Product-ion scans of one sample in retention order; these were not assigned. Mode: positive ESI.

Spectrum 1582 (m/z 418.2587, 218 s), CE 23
'60.971': 215 / '83.048': 214 / '88.978': 252 / '101.027': 215 / '202.078': 999 / '235.742': 210 / '333.228': 232

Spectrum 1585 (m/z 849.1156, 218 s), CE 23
'148.114': 43 / '202.078': 183 / '203.083': 64 / '307.338': 40 / '511.904': 45 / '513.159': 41 / '596.686': 41 / '698.514': 47 / '726.104': 46 / '791.158': 77 / '792.161': 999

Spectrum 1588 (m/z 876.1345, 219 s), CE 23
'107.047': 33 / '202.078': 157 / '233.933': 38 / '250.741': 37 / '402.716': 31 / '407.947': 40 / '463.160': 31 / '496.511': 34 / '791.158': 999 / '792.159': 45

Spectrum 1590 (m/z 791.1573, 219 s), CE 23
'791.156': 999

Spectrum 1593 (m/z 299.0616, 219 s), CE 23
'140.887': 207 / '177.823': 219 / '180.871': 258 / '193.160': 221 / '199.073': 224 / '202.078': 999 / '228.971': 263 / '294.244': 199 / '299.062': 412

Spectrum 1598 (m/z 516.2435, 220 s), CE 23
'156.045': 28 / '207.830': 30 / '228.966': 130 / '232.979': 44 / '278.317': 27 / '286.767': 31 / '328.036': 33 / '394.750': 32 / '457.230': 33 / '516.243': 999

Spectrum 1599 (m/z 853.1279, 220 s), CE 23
'228.971': 90 / '367.357': 58 / '370.444': 52 / '793.164': 68 / '825.138': 68 / '853.127': 999

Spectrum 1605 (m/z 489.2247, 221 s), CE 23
'52.898': 53 / '59.966': 49 / '94.991': 56 / '126.068': 53 / '174.980': 53 / '202.066': 126 / '228.966': 90 / '395.743': 65 / '418.995': 60 / '469.884': 58 / '474.900': 55 / '489.225': 999

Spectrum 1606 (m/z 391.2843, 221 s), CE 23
'119.109': 953 / '225.497': 995 / '226.194': 921 / '250.486': 947 / '316.125': 999 / '327.536': 903

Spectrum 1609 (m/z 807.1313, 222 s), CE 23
'197.854': 514 / '220.783': 506 / '228.969': 888 / '274.793': 464 / '380.422': 491 / '601.059': 558 / '807.138': 999

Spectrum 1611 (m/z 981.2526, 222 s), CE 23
'193.050': 115 / '194.053': 125 / '228.962': 54 / '337.930': 42 / '385.092': 88 / '386.095': 96 / '387.098': 47 / '388.100': 43 / '691.464': 41 / '791.158': 85 / '792.162': 50 / '793.162': 58 / '963.225': 108 / '964.227': 999 / '964.343': 76 / '979.108': 40

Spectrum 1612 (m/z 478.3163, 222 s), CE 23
'89.099': 399 / '90.112': 360 / '183.897': 473 / '202.066': 999 / '307.273': 510

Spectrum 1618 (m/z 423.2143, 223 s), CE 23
'80.973': 65 / '141.169': 68 / '174.012': 80 / '202.089': 122 / '340.301': 68 / '410.289': 68 / '423.214': 999

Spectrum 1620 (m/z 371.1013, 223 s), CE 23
'65.923': 425 / '79.103': 370 / '202.089': 713 / '228.966': 757 / '355.069': 999

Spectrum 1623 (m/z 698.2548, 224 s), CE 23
'80.948': 643 / '221.084': 667 / '228.964': 999 / '320.301': 477 / '369.123': 567 / '380.040': 429 / '393.397': 675 / '439.684': 446

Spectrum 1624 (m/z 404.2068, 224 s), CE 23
'60.914': 876 / '69.087': 966 / '135.174': 873 / '158.181': 875 / '228.961': 999 / '336.855': 971 / '400.210': 871

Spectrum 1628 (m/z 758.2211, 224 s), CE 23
'80.948': 90 / '149.045': 186 / '221.085': 238 / '225.043': 151 / '228.967': 167 / '239.095': 180 / '281.051': 460 / '299.062': 999 / '341.018': 170 / '355.071': 541 / '355.096': 74 / '359.030': 417 / '390.392': 62 / '415.037': 434 / '429.089': 779 / '479.883': 68 / '503.107': 695 / '758.228': 67

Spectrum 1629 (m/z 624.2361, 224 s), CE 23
'95.983': 277 / '162.923': 223 / '202.066': 360 / '202.089': 390 / '228.965': 999 / '242.162': 235 / '402.204': 249 / '595.565': 218

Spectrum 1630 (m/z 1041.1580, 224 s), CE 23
'469.057': 22 / '573.465': 23 / '690.011': 22 / '791.157': 79 / '983.199': 999 / '984.202': 58 / '991.043': 20

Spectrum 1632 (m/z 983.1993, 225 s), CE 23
'983.199': 999

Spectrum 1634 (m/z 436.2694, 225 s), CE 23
'58.345': 454 / '60.014': 504 / '105.258': 544 / '109.396': 561 / '129.312': 498 / '193.843': 504 / '228.967': 999

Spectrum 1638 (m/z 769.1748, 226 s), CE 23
'149.023': 24 / '193.050': 899 / '385.092': 35 / '769.175': 999

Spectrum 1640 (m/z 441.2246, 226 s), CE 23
'66.971': 28 / '167.193': 35 / '224.209': 27 / '228.958': 40 / '228.970': 70 / '231.212': 32 / '395.871': 30 / '441.225': 999

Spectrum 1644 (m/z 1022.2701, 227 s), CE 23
'193.049': 98 / '228.961': 76 / '228.976': 32 / '385.092': 115 / '429.118': 74 / '791.156': 47 / '961.219': 37 / '1005.243': 999 / '1006.251': 67

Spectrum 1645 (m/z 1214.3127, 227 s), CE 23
'193.050': 107 / '228.964': 59 / '385.092': 107 / '429.118': 57 / '577.132': 93 / '621.160': 122 / '791.158': 70 / '792.160': 38 / '983.200': 38 / '1153.258': 48 / '1197.285': 999 / '1198.287': 108

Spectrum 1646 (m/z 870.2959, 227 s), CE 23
'102.128': 999 / '107.967': 254 / '129.115': 216 / '168.832': 205 / '228.959': 453 / '296.208': 250 / '404.245': 193 / '709.545': 268 / '793.188': 233 / '824.762': 201

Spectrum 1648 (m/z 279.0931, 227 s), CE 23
'63.057': 54 / '68.100': 57 / '80.948': 58 / '279.093': 999

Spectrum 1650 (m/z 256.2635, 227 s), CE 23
'256.263': 999

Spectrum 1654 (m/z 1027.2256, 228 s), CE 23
'173.960': 27 / '180.022': 26 / '185.124': 25 / '185.823': 28 / '202.066': 49 / '256.062': 30 / '284.037': 27 / '340.852': 30 / '347.106': 29 / '454.454': 31 / '664.845': 28 / '788.003': 29 / '791.159': 49 / '898.685': 28 / '1027.225': 999

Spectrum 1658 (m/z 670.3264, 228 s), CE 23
'195.154': 664 / '228.969': 999 / '241.303': 761 / '497.945': 845

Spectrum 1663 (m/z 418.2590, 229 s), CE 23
'88.978': 704 / '117.094': 702 / '168.998': 636 / '228.969': 999 / '397.074': 737

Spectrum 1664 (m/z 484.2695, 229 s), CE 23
'130.067': 281 / '133.033': 198 / '185.058': 248 / '202.066': 482 / '202.089': 431 / '214.107': 219 / '228.970': 731 / '240.003': 201 / '300.957': 205 / '319.257': 222 / '469.346': 215 / '484.273': 999

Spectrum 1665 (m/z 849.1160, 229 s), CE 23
'191.174': 32 / '228.006': 28 / '461.076': 30 / '550.708': 32 / '624.492': 33 / '791.156': 999 / '792.159': 40

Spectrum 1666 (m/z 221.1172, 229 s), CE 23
'90.977': 77 / '93.878': 44 / '221.117': 999

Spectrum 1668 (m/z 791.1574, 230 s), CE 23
'791.156': 999

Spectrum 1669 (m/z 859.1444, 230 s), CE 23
'89.932': 181 / '113.073': 221 / '184.083': 191 / '214.250': 187 / '228.957': 204 / '228.970': 292 / '267.058': 179 / '520.183': 230 / '618.208': 186 / '791.152': 999

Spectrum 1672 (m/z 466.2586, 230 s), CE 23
'76.872': 545 / '134.822': 488 / '202.089': 999 / '228.871': 506 / '240.847': 476 / '279.907': 456 / '292.830': 641 / '372.923': 486

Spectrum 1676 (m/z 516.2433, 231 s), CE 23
'140.910': 40 / '165.044': 39 / '516.243': 999

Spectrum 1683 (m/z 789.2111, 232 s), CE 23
'193.050': 137 / '194.053': 154 / '195.055': 69 / '202.089': 72 / '228.964': 86 / '255.759': 36 / '439.434': 34 / '712.326': 37 / '771.184': 72 / '772.184': 999

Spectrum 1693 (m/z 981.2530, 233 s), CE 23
'193.050': 101 / '194.053': 51 / '202.078': 171 / '228.963': 52 / '249.253': 38 / '315.741': 34 / '385.092': 101 / '386.096': 105 / '387.097': 73 / '529.682': 36 / '607.774': 42 / '670.813': 39 / '791.158': 111 / '934.258': 44 / '963.221': 74 / '964.228': 999

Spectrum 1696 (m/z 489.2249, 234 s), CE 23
'52.003': 41 / '202.078': 221 / '240.157': 39 / '489.225': 999

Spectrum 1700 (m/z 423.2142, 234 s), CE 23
'50.043': 51 / '202.078': 283 / '228.972': 61 / '234.060': 57 / '423.214': 999

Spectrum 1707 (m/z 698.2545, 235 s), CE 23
'88.920': 227 / '118.865': 209 / '138.903': 222 / '202.078': 999 / '214.231': 232 / '228.968': 422 / '233.926': 234 / '295.103': 329 / '314.281': 233 / '357.904': 229 / '383.113': 231 / '418.216': 234

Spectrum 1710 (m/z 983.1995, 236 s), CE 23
'983.199': 999

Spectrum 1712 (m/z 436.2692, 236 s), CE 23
'73.911': 416 / '123.867': 301 / '138.904': 332 / '149.101': 351 / '202.066': 746 / '228.966': 999 / '238.755': 316 / '264.952': 416 / '309.043': 361 / '312.842': 313 / '337.307': 396

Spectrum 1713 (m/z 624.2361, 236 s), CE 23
'83.007': 194 / '104.046': 165 / '202.066': 441 / '210.951': 187 / '228.966': 999 / '438.150': 174

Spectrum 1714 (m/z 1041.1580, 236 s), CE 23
'119.010': 28 / '121.947': 27 / '512.937': 28 / '791.162': 74 / '983.199': 999 / '984.201': 82

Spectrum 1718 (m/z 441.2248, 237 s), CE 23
'123.030': 29 / '228.973': 42 / '364.031': 28 / '418.426': 31 / '441.224': 999

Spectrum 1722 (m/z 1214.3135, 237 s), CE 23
'134.011': 20 / '193.049': 123 / '228.964': 62 / '237.076': 23 / '385.093': 69 / '429.119': 66 / '577.133': 92 / '621.160': 103 / '791.156': 80 / '792.164': 31 / '983.198': 24 / '1153.261': 46 / '1175.219': 21 / '1197.285': 999 / '1198.289': 86

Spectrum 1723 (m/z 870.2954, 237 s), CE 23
'102.128': 999 / '105.059': 170 / '202.066': 390 / '228.965': 747 / '326.974': 184 / '329.013': 215 / '415.934': 155 / '496.824': 218 / '580.307': 157 / '624.497': 226 / '671.226': 205

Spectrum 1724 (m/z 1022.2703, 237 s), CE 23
'128.075': 31 / '148.018': 35 / '193.050': 100 / '201.069': 32 / '228.963': 67 / '240.981': 32 / '251.022': 33 / '385.091': 68 / '429.073': 37 / '429.116': 75 / '517.484': 36 / '533.007': 35 / '791.157': 52 / '792.160': 36 / '1005.243': 999 / '1006.246': 64

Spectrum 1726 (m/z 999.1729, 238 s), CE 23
'115.005': 275 / '145.942': 219 / '231.078': 264 / '293.268': 266 / '424.669': 288 / '491.353': 317 / '615.851': 249 / '791.156': 340 / '792.158': 329 / '999.166': 999

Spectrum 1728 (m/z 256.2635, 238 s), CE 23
'256.263': 999

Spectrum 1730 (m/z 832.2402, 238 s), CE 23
'129.955': 82 / '136.119': 78 / '221.084': 89 / '239.095': 112 / '244.939': 83 / '281.051': 137 / '298.366': 72 / '299.062': 295 / '355.070': 999 / '359.029': 93 / '415.039': 157 / '419.335': 71 / '429.090': 233

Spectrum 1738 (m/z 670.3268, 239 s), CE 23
'151.126': 856 / '188.774': 999 / '228.964': 971 / '249.199': 907 / '366.912': 909 / '371.015': 905

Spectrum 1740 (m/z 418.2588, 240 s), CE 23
'114.110': 797 / '137.133': 772 / '191.051': 999 / '228.964': 864

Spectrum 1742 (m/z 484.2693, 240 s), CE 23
'59.895': 158 / '78.876': 173 / '82.966': 149 / '158.059': 141 / '223.245': 207 / '223.879': 160 / '228.967': 347 / '310.145': 180 / '359.706': 163 / '394.928': 156 / '484.274': 999

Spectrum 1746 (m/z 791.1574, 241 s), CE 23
'791.157': 999

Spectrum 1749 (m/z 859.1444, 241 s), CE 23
'94.959': 175 / '201.962': 163 / '228.967': 553 / '330.779': 154 / '357.361': 157 / '590.457': 179 / '791.160': 999

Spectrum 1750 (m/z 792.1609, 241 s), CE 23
'90.517': 867 / '94.135': 791 / '98.512': 766 / '191.662': 920 / '221.632': 858 / '228.964': 999 / '271.694': 784 / '275.654': 838 / '309.941': 732 / '461.396': 851

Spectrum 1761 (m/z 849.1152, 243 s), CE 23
'127.123': 41 / '202.089': 78 / '315.167': 40 / '462.993': 39 / '616.820': 41 / '622.375': 52 / '688.926': 43 / '791.157': 999

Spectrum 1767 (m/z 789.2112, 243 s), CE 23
'139.829': 42 / '193.050': 126 / '194.053': 75 / '195.055': 41 / '202.066': 62 / '206.917': 34 / '208.223': 39 / '212.823': 38 / '228.969': 55 / '273.170': 40 / '295.347': 37 / '414.223': 35 / '758.513': 38 / '771.178': 66 / '772.183': 999

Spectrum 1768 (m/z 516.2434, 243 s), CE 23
'104.107': 49 / '163.847': 35 / '171.168': 32 / '178.066': 35 / '377.759': 33 / '457.231': 50 / '516.243': 999

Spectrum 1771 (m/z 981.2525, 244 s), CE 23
'153.003': 39 / '193.050': 67 / '194.053': 46 / '228.967': 49 / '385.094': 74 / '386.096': 114 / '387.098': 51 / '791.152': 82 / '963.224': 103 / '964.227': 999

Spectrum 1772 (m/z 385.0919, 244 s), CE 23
'228.965': 60 / '385.091': 999

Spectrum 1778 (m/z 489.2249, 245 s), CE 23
'112.910': 34 / '118.087': 33 / '125.137': 34 / '228.966': 67 / '372.956': 34 / '400.986': 34 / '489.225': 999

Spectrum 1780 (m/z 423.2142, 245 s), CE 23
'113.855': 35 / '228.961': 47 / '423.214': 999

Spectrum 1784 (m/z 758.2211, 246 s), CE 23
'103.034': 47 / '149.045': 69 / '221.085': 150 / '225.043': 101 / '228.966': 83 / '239.095': 128 / '256.908': 46 / '281.051': 485 / '299.062': 999 / '341.019': 85 / '355.070': 332 / '359.028': 310 / '388.652': 46 / '415.036': 409 / '429.089': 459 / '432.240': 51 / '503.107': 481 / '508.681': 52

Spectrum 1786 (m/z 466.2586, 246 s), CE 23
'84.084': 557 / '97.936': 635 / '135.110': 610 / '147.048': 613 / '198.020': 607 / '202.066': 999 / '255.307': 569 / '407.288': 608

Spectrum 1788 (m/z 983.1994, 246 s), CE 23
'983.199': 999

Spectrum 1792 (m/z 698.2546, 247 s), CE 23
'122.000': 913 / '132.880': 739 / '167.114': 875 / '221.085': 985 / '228.968': 999 / '437.024': 905 / '444.444': 813 / '548.617': 871 / '650.249': 923 / '690.025': 871

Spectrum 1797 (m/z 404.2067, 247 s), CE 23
'50.714': 217 / '56.691': 221 / '60.250': 271 / '61.954': 218 / '62.148': 211 / '68.774': 232 / '76.586': 211 / '78.551': 207 / '82.557': 213 / '88.978': 306 / '228.964': 999 / '341.470': 241

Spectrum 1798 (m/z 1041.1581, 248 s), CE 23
'382.812': 21 / '791.162': 27 / '871.761': 24 / '983.199': 999 / '984.205': 100

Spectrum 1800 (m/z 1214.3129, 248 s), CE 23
'193.049': 127 / '228.962': 77 / '228.976': 31 / '237.076': 26 / '258.066': 24 / '267.872': 25 / '360.897': 27 / '385.092': 129 / '429.118': 58 / '577.133': 87 / '621.161': 124 / '791.156': 79 / '792.164': 42 / '833.234': 25 / '983.202': 78 / '984.204': 38 / '1197.285': 999 / '1198.288': 100

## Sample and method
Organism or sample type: Homo sapiens
Acquired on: Thermo Orbitrap Exploris 240
Time: 72 hours post infection
Strain: HFF-hTERT fibroblasts
Material: cultured fibroblast cells
Treatment: HCMV infection (TB40/E-GFP)
Data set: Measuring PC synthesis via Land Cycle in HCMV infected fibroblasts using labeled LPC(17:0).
